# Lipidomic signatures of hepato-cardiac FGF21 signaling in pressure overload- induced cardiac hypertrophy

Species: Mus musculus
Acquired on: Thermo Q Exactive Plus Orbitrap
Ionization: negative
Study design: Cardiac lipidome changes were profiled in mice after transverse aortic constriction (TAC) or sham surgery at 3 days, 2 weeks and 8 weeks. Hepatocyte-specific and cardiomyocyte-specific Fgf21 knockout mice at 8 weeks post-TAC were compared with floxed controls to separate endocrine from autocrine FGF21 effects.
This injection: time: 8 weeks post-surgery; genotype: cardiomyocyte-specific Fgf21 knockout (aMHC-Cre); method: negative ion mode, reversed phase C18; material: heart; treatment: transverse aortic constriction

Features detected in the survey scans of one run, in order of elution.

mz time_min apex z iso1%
1435.9668 15.16 7.7e4 - -
615.0467 15.16 7.4e4 - -
293.1798 15.17 1.5e5 - -
317.0071 15.17 6.2e4 - -
176.8584 15.19 2.9e5 - -
860.5918 15.19 1.5e5 - -
267.0064 15.19 6.9e4 - -
201.8792 15.20 1.4e5 - -
843.5938 15.20 7.2e4 1 72
258.9010 15.20 6.0e4 - -
683.0357 15.20 5.9e4 - -
207.8779 15.22 2.3e5 - -
244.8972 15.22 2.0e5 - -
211.8463 15.22 1.3e5 - -
356.9996 15.22 8.7e4 - -
723.4986 15.22 7.8e4 - -
395.0354 15.22 7.4e4 - -
338.8582 15.22 7.1e4 - -
603.0480 15.22 7.0e4 - -
332.8560 15.22 6.7e4 - -
238.9321 15.22 6.2e4 - -
235.9306 15.22 6.0e4 - -
210.8480 15.23 3.8e5 - -
150.8883 15.23 2.2e5 - -
208.8484 15.23 1.9e5 - -
178.8554 15.23 1.4e5 - -
204.8783 15.23 1.3e5 - -
199.8503 15.23 1.1e5 - -
217.8777 15.23 1.1e5 - -
161.9125 15.23 1.1e5 - -
198.9035 15.23 9.7e4 - -
213.8465 15.23 8.8e4 - -
397.0312 15.23 8.5e4 - -
673.4826 15.23 8.1e4 - -
335.8568 15.23 7.4e4 - -
533.0427 15.23 7.2e4 - -
591.0480 15.23 6.9e4 - -
209.8799 15.23 6.8e4 - -
483.0459 15.23 6.1e4 - -
158.8919 15.24 2.6e5 - -
214.8459 15.24 2.3e5 - -
192.9885 15.24 1.1e5 - -
212.8451 15.24 1.1e5 - -
401.0060 15.24 9.3e4 - -
326.1842 15.24 7.3e4 - -
1397.9505 15.24 6.8e4 - -
401.0429 15.24 6.6e4 - -
353.0049 15.24 6.2e4 - -
399.0105 15.25 9.2e4 - -
381.0202 15.25 8.0e4 - -
595.0230 15.25 6.6e4 - -
1423.9668 15.26 2.8e5 1 86
245.0042 15.26 7.4e4 - -
230.9879 15.26 6.5e4 - -
269.0022 15.26 6.1e4 - -
477.0382 15.27 7.0e4 - -
617.0637 15.27 6.8e4 - -
641.0454 15.27 6.7e4 - -
675.0477 15.27 6.4e4 - -
635.0543 15.27 6.1e4 - -
413.0063 15.27 6.0e4 - -
423.0083 15.28 7.9e4 - -
319.0027 15.28 7.7e4 - -
445.0322 15.28 7.5e4 - -
553.0510 15.28 6.6e4 - -
284.9974 15.28 6.5e4 - -
427.0415 15.28 6.3e4 - -
547.0587 15.28 6.0e4 - -
1471.9638 15.29 1.6e5 1 103
495.0290 15.29 8.2e4 - -
230.9877 15.29 7.4e4 - -
513.0195 15.29 7.0e4 - -
605.0268 15.29 6.4e4 - -
573.0374 15.29 6.2e4 - -
563.0164 15.29 6.0e4 - -
724.4878 15.30 1.5e5 2 137
545.0259 15.30 8.0e4 - -
583.0402 15.30 7.7e4 - -
509.0444 15.30 7.4e4 - -
445.0123 15.30 6.7e4 - -
491.0537 15.30 6.2e4 - -
515.0520 15.31 6.8e4 - -
449.0070 15.31 6.7e4 - -
523.0604 15.31 6.2e4 - -
274.9960 15.31 6.0e4 - -
463.0229 15.32 8.2e4 - -
453.0185 15.32 6.5e4 - -
169.0071 15.32 6.5e4 - -
279.0065 15.32 6.3e4 - -
621.0385 15.32 6.3e4 - -
381.2328 15.33 7.5e4 - -
245.0041 15.33 6.6e4 - -
204.9887 15.34 1.1e5 - -
449.0240 15.34 6.5e4 - -
461.0438 15.34 6.0e4 - -
435.0079 15.34 5.9e4 - -
303.0075 15.35 6.1e4 - -
1478.0040 15.36 3.9e5 1 41
158.8919 15.36 1.9e5 - -
543.0469 15.36 7.6e4 - -
399.0268 15.36 6.7e4 - -
367.0206 15.36 6.4e4 - -
535.0223 15.36 6.1e4 - -
547.0218 15.38 9.3e4 - -
609.0388 15.38 8.3e4 - -
565.0493 15.38 8.2e4 - -
367.0043 15.38 7.8e4 - -
401.0427 15.38 7.5e4 - -
605.0444 15.38 7.5e4 - -
575.0533 15.38 7.3e4 - -
395.0156 15.38 7.1e4 - -
531.0471 15.38 7.1e4 - -
557.0257 15.38 7.0e4 - -
589.0321 15.38 6.7e4 - -
657.0571 15.38 6.6e4 - -
513.0362 15.38 6.5e4 - -
655.0611 15.38 6.4e4 - -
254.0059 15.38 6.2e4 - -
595.0605 15.38 6.1e4 - -
230.9882 15.39 7.6e4 - -
277.0108 15.39 6.8e4 - -
597.0192 15.39 6.5e4 - -
286.1413 15.39 6.2e4 - -
176.8584 15.40 3.4e5 - -
321.0184 15.40 7.6e4 - -
253.0105 15.40 7.2e4 - -
218.8764 15.40 7.1e4 - -
1198.8804 15.40 7.0e4 - -
353.2164 15.40 6.0e4 - -
363.0096 15.41 7.4e4 - -
651.0289 15.42 6.3e4 - -
175.0867 15.43 8.1e4 - -
609.5583 15.44 1.6e5 1 39
581.5272 15.44 1.6e5 1 46
158.8919 15.46 2.0e5 - -
746.6156 15.46 1.6e5 - -
175.0503 15.46 7.5e4 - -
569.0245 15.49 6.2e4 - -
230.9877 15.49 6.0e4 - -
218.8774 15.50 1.2e5 - -
607.0231 15.50 6.8e4 - -
224.8798 15.52 1.0e5 - -
235.9307 15.52 7.4e4 - -
162.8873 15.52 6.9e4 - -
1425.9828 15.56 1.5e5 1 109
647.0535 15.56 7.8e4 - -
537.0183 15.56 6.2e4 - -
351.0092 15.57 1.0e5 - -
477.0181 15.58 7.1e4 - -
435.0278 15.59 7.2e4 - -
657.0572 15.59 6.8e4 - -
493.0501 15.59 6.3e4 - -
611.0346 15.60 7.3e4 - -
262.9953 15.61 8.4e4 - -
541.0314 15.61 5.9e4 - -
1478.0129 15.62 3.6e5 1 84
339.0088 15.62 9.8e4 - -
245.0043 15.62 7.7e4 - -
571.0415 15.62 6.9e4 - -
389.0063 15.62 6.5e4 - -
199.8501 15.63 1.2e5 - -
469.0296 15.63 9.4e4 - -
212.9974 15.63 8.4e4 - -
335.0142 15.63 8.0e4 - -
421.0123 15.63 7.2e4 - -
413.0062 15.63 6.3e4 - -
639.0664 15.63 6.2e4 - -
607.0601 15.63 5.9e4 - -
178.8554 15.67 1.8e5 - -
211.8463 15.67 1.6e5 - -
205.0975 15.67 7.8e4 - -
236.8686 15.67 7.5e4 - -
382.1314 15.67 6.3e4 - -
214.8509 15.69 3.7e5 - -
179.8561 15.69 3.1e5 - -
214.8459 15.69 2.6e5 - -
208.8485 15.69 2.5e5 - -
212.8451 15.69 2.0e5 - -
242.9058 15.69 1.8e5 - -
165.8362 15.69 1.7e5 - -
156.0655 15.69 1.4e5 - -
216.8479 15.69 1.3e5 - -
218.1294 15.69 1.2e5 - -
197.9056 15.69 8.9e4 - -
220.8726 15.69 8.0e4 - -
424.1785 15.69 7.1e4 - -
234.8197 15.69 6.2e4 - -
567.0286 15.69 6.0e4 - -
338.8582 15.71 8.4e4 - -
365.0249 15.72 8.4e4 - -
194.8526 15.72 6.9e4 - -
155.8645 15.72 6.9e4 - -
177.9075 15.72 6.7e4 - -
517.0312 15.72 6.5e4 - -
237.1242 15.72 6.2e4 - -
203.0819 15.72 6.0e4 - -
189.8605 15.74 8.6e4 - -
164.9958 15.74 7.7e4 - -
230.9881 15.76 6.9e4 - -
673.0522 15.76 6.4e4 - -
176.8866 15.78 8.0e4 - -
160.9727 15.78 6.6e4 - -
477.0184 15.80 6.1e4 - -
333.8568 15.81 1.1e5 - -
332.8561 15.81 7.4e4 - -
172.8887 15.81 7.3e4 - -
429.0372 15.81 6.6e4 - -
569.0247 15.81 6.1e4 - -
232.9296 15.81 6.0e4 - -
330.8577 15.82 1.1e5 - -
1427.9976 15.82 7.7e4 1 89
234.9997 15.82 7.2e4 - -
385.0115 15.82 7.1e4 - -
312.1677 15.82 6.8e4 - -
332.9986 15.82 6.6e4 - -
557.0259 15.82 6.5e4 - -
238.9322 15.82 6.4e4 - -
198.8636 15.82 6.0e4 - -
697.0505 15.83 6.2e4 - -
449.0239 15.83 6.0e4 - -
158.8920 15.84 3.0e5 - -
163.8866 15.84 1.5e5 - -
395.0156 15.84 6.4e4 - -
301.0120 15.84 6.4e4 - -
223.0194 15.86 6.4e4 - -
1455.0172 15.86 6.0e4 - -
215.0821 15.88 6.0e4 - -
589.0323 15.89 6.0e4 - -
293.1798 15.92 1.4e5 - -
230.9881 15.92 7.2e4 - -
539.0352 15.92 6.3e4 - -
320.9982 15.92 6.0e4 - -
166.0499 15.93 6.6e4 - -
481.0303 15.93 6.4e4 - -
1027.8682 15.93 6.1e4 - -
274.9961 15.95 6.8e4 - -
527.0155 15.95 6.6e4 - -
279.0065 15.98 6.3e4 - -
230.9878 15.98 6.0e4 - -
228.1350 15.99 6.2e4 - -
597.0561 15.99 5.9e4 - -
219.8748 16.01 4.1e5 - -
204.8783 16.01 4.1e5 - -
246.8237 16.01 3.8e5 - -
186.1126 16.01 3.7e5 - -
201.8792 16.01 3.6e5 - -
161.9125 16.01 3.3e5 - -
211.8494 16.01 3.2e5 - -
163.8392 16.01 2.9e5 - -
168.8352 16.01 2.5e5 - -
165.8362 16.01 2.4e5 - -
199.8503 16.01 2.4e5 - -
206.8785 16.01 2.3e5 - -
173.8813 16.01 2.2e5 - -
240.8251 16.01 2.2e5 - -
172.8292 16.01 2.2e5 - -
209.8800 16.01 1.9e5 - -
336.8565 16.01 1.9e5 - -
203.8775 16.01 1.9e5 - -
153.8674 16.01 1.7e5 - -
218.8752 16.01 1.6e5 - -
249.8920 16.01 1.6e5 - -
218.8774 16.01 1.6e5 - -
242.8234 16.01 1.6e5 - -
248.8258 16.01 1.5e5 - -
334.8557 16.01 1.4e5 - -
189.8605 16.01 1.4e5 - -
239.8683 16.01 1.3e5 - -
199.8482 16.01 1.2e5 - -
234.8197 16.01 1.2e5 - -
185.9102 16.01 1.2e5 - -
213.8465 16.01 1.0e5 - -
220.8725 16.01 1.0e5 - -
174.8280 16.01 9.9e4 - -
167.8333 16.01 9.6e4 - -
172.8309 16.01 9.5e4 - -
197.9057 16.01 9.0e4 - -
247.8989 16.01 8.9e4 - -
201.8473 16.01 8.7e4 - -
222.8737 16.01 8.7e4 - -
177.9075 16.01 8.6e4 - -
233.8695 16.01 8.5e4 - -
225.9262 16.01 7.9e4 - -
194.8527 16.01 7.5e4 - -
230.1031 16.01 6.9e4 - -
224.8707 16.01 6.5e4 - -
236.8687 16.01 6.3e4 - -
191.8568 16.01 6.1e4 - -
499.0408 16.05 6.2e4 - -
230.9881 16.06 6.4e4 - -
633.0378 16.06 6.3e4 - -
261.1248 16.07 6.3e4 - -
217.0977 16.07 6.2e4 - -
331.0230 16.07 6.0e4 - -
701.5850 16.07 6.0e4 - -
253.1195 16.09 1.5e5 - -
251.1402 16.09 1.3e5 - -
545.0260 16.09 7.2e4 - -
165.0658 16.09 7.0e4 - -
335.0142 16.09 6.6e4 - -
610.5621 16.09 6.4e4 - -
212.9974 16.10 9.5e4 - -
557.0258 16.10 6.3e4 - -
367.0043 16.11 6.2e4 - -
230.9313 16.12 1.1e5 - -
187.9409 16.12 7.1e4 - -
603.0481 16.12 6.3e4 - -
232.9296 16.12 6.1e4 - -
599.0352 16.12 5.9e4 - -
235.9306 16.14 7.1e4 - -
162.8873 16.14 6.0e4 - -
224.9982 16.15 6.3e4 - -
453.0185 16.15 6.1e4 - -
623.0346 16.15 6.1e4 - -
230.9882 16.15 6.1e4 - -
238.9322 16.16 6.1e4 - -
843.5941 16.17 6.1e4 - -
249.1244 16.19 6.4e4 - -
279.1717 16.20 2.2e5 - -
582.5309 16.20 8.9e4 - -
275.1406 16.20 8.9e4 - -
747.6174 16.20 7.7e4 - -
205.0975 16.20 7.2e4 - -
189.0661 16.20 7.1e4 - -
173.0710 16.20 6.9e4 - -
397.2275 16.20 6.6e4 - -
609.5583 16.22 2.2e5 - -
176.0707 16.22 1.8e5 - -
235.1086 16.22 1.6e5 - -
701.5854 16.22 8.5e4 - -
175.0503 16.22 6.8e4 - -
220.1087 16.23 7.8e4 - -
443.0162 16.28 6.1e4 - -
174.8271 16.29 6.1e4 - -
212.9974 16.29 8.1e4 - -
258.1097 16.29 6.1e4 - -
193.8148 16.29 6.0e4 - -
621.0387 16.29 5.9e4 - -
181.8562 16.31 1.7e5 - -
201.8013 16.31 1.3e5 - -
289.0120 16.31 8.5e4 - -
230.9883 16.31 7.6e4 - -
222.8737 16.31 6.7e4 - -
233.1293 16.31 6.0e4 - -
176.8584 16.33 4.1e5 - -
195.8544 16.33 3.5e5 - -
180.8551 16.33 3.4e5 - -
165.8362 16.33 2.8e5 - -
163.8392 16.33 2.6e5 - -
243.9530 16.33 2.3e5 - -
184.8577 16.33 1.8e5 - -
246.8950 16.33 1.7e5 - -
209.9484 16.33 1.2e5 - -
173.1002 16.33 1.0e5 - -
222.8294 16.33 1.0e5 - -
234.8197 16.33 9.8e4 - -
167.8333 16.33 9.5e4 - -
382.1316 16.33 9.4e4 - -
174.8280 16.33 9.1e4 - -
185.9103 16.33 9.1e4 - -
237.8675 16.33 8.7e4 - -
224.8265 16.33 8.5e4 - -
189.8605 16.33 8.1e4 - -
177.9075 16.33 7.0e4 - -
200.1033 16.33 6.9e4 - -
225.9262 16.33 6.8e4 - -
194.8526 16.33 6.5e4 - -
236.8686 16.33 6.4e4 - -
451.0029 16.33 6.3e4 - -
201.8472 16.35 7.3e4 - -
673.0520 16.35 5.9e4 - -
207.1132 16.36 1.0e5 - -
166.0863 16.40 1.6e5 - -
215.0820 16.43 7.2e4 - -
203.0819 16.43 6.3e4 - -
265.1560 16.43 6.3e4 - -
194.0814 16.43 6.2e4 - -
221.1291 16.44 3.0e5 1 16
581.5271 16.44 2.6e5 1 36
725.6425 16.44 2.5e5 1 47
609.5583 16.44 2.4e5 1 46
159.0552 16.44 1.7e5 - -
709.6476 16.44 1.1e5 - -
191.0817 16.44 1.1e5 - -
1027.8681 16.44 9.0e4 1 86
214.0980 16.44 8.8e4 - -
701.5854 16.44 8.3e4 - -
223.1084 16.44 8.2e4 - -
379.2696 16.44 6.6e4 - -
207.0768 16.44 6.3e4 - -
237.1243 16.46 6.7e4 - -
743.5958 16.46 6.3e4 - -
637.5903 16.46 6.2e4 - -
238.9322 16.49 7.2e4 - -
843.5939 16.51 6.3e4 - -
235.9306 16.51 6.1e4 - -
230.9873 16.51 6.1e4 - -
263.7725 16.52 7.6e4 - -
483.0091 16.52 6.9e4 - -
162.8873 16.52 6.2e4 - -
